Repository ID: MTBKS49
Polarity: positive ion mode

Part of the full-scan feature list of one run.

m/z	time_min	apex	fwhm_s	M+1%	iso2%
378.844	1.25	2.6e1	4	-	-
142.957	1.25	2.4e1	3	-	-
143.031	1.26	2.3e1	6	-	-
144.960	1.26	2.3e1	7	-	-
381.834	1.27	2.5e1	7	-	-
343.978	1.27	2.4e1	9	-	-
182.963	1.28	8.8e1	21	-	-
128.951	1.28	5.7e1	20	-	-
201.971	1.28	4.3e1	9	-	-
310.966	1.28	3.8e1	4	-	-
161.968	1.28	2.8e1	9	-	-
262.965	1.29	4.8e1	6	-	-
116.955	1.29	4.7e1	10	-	-
171.988	1.29	4.2e1	4	-	-
187.978	1.29	3.5e1	4	-	-
297.079	1.30	7.7e1	25	-	-
344.080	1.30	7.2e1	2	-	-
483.950	1.30	4.9e1	3	-	-
172.977	1.30	3.8e1	10	-	-
127.037	1.30	2.3e1	5	-	-
182.028	1.31	9.2e1	2	-	-
243.974	1.31	8.9e1	6	-	-
130.086	1.31	7.7e1	4	-	-
281.049	1.31	7.6e1	21	-	-
686.009	1.31	5.3e1	3	-	-
342.991	1.31	4.9e1	4	-	-
245.971	1.31	4.0e1	3	-	-
189.036	1.31	3.7e1	5	-	-
115.041	1.31	2.9e1	6	-	-
124.038	1.32	8.2e1	3	-	-
301.966	1.32	2.4e1	5	-	-
126.969	1.33	2.3e1	3	-	-
139.987	1.34	8.4e1	27	-	-
382.839	1.34	4.6e1	27	-	-
137.963	1.34	3.7e1	16	-	-
160.953	1.34	2.6e1	5	-	-
187.982	1.34	2.6e1	5	-	-
203.970	1.34	2.3e1	4	-	-
117.960	1.35	5.4e1	17	-	-
183.964	1.35	2.9e1	6	-	-
263.016	1.35	7.5e1	5	-	-
177.054	1.36	3.1e1	4	-	-
154.967	1.37	6.1e1	30	-	-
383.838	1.37	3.1e1	5	-	-
201.966	1.38	5.4e1	9	-	-
185.983	1.38	4.3e1	5	-	-
140.951	1.38	3.3e1	15	-	-
326.984	1.38	3.0e1	6	-	-
385.837	1.38	2.8e1	6	-	-
487.008	1.40	4.5e1	5	-	-
125.965	1.40	4.2e1	19	-	-
380.843	1.40	3.7e1	6	-	-
177.052	1.40	3.2e1	16	-	-
296.948	1.40	3.0e1	4	-	-
146.955	1.40	2.7e1	14	-	-
130.967	1.40	2.5e1	10	-	-
114.957	1.40	8.6e1	23	-	-
133.032	1.40	6.5e1	6	-	-
386.841	1.40	2.9e1	7	-	-
377.846	1.40	2.5e1	7	-	-
104.053	1.40	2.5e1	6	-	-
150.058	1.41	1.0e2	8	-	-
251.067	1.42	4.1e1	9	-	-
180.048	1.42	2.5e1	3	-	-
330.119	1.42	2.5e1	6	-	-
261.055	1.43	3.7e1	5	-	-
162.021	1.44	6.2e1	8	-	-
411.002	1.44	3.2e1	3	-	-
290.985	1.44	3.1e1	4	-	-
358.095	1.45	4.2e1	3	-	-
308.512	1.45	4.6e1	4	-	-
801.044	1.45	3.1e1	5	-	-
386.835	1.45	2.7e1	12	-	-
664.117	1.46	6.6e1	5	-	-
281.048	1.46	5.5e1	9	-	-
454.997	1.46	5.1e1	12	-	-
100.507	1.46	4.8e1	13	-	-
745.137	1.46	4.0e1	8	-	-
433.870	1.46	2.6e1	3	-	-
291.967	1.47	9.8e1	9	-	-
294.957	1.47	7.5e1	8	-	-
185.980	1.47	3.9e1	3	-	-
393.986	1.47	3.9e1	4	-	-
482.107	1.48	7.8e1	6	-	-
139.000	1.48	5.1e1	4	-	-
201.960	1.48	4.6e1	7	-	-
296.956	1.48	3.8e1	7	-	-
437.971	1.48	3.7e1	5	-	-
116.952	1.48	3.1e1	4	-	-
435.865	1.48	2.7e1	5	-	-
159.970	1.48	2.5e1	5	-	-
440.979	1.49	8.6e1	8	-	-
297.082	1.49	7.4e1	16	-	-
129.019	1.49	6.4e1	10	-	-
123.054	1.49	5.7e1	6	-	-
442.975	1.49	3.9e1	4	-	-
542.062	1.49	3.6e1	5	-	-
290.981	1.49	3.1e1	8	-	-
428.037	1.49	2.8e1	4	-	-
103.963	1.49	2.4e1	21	-	-
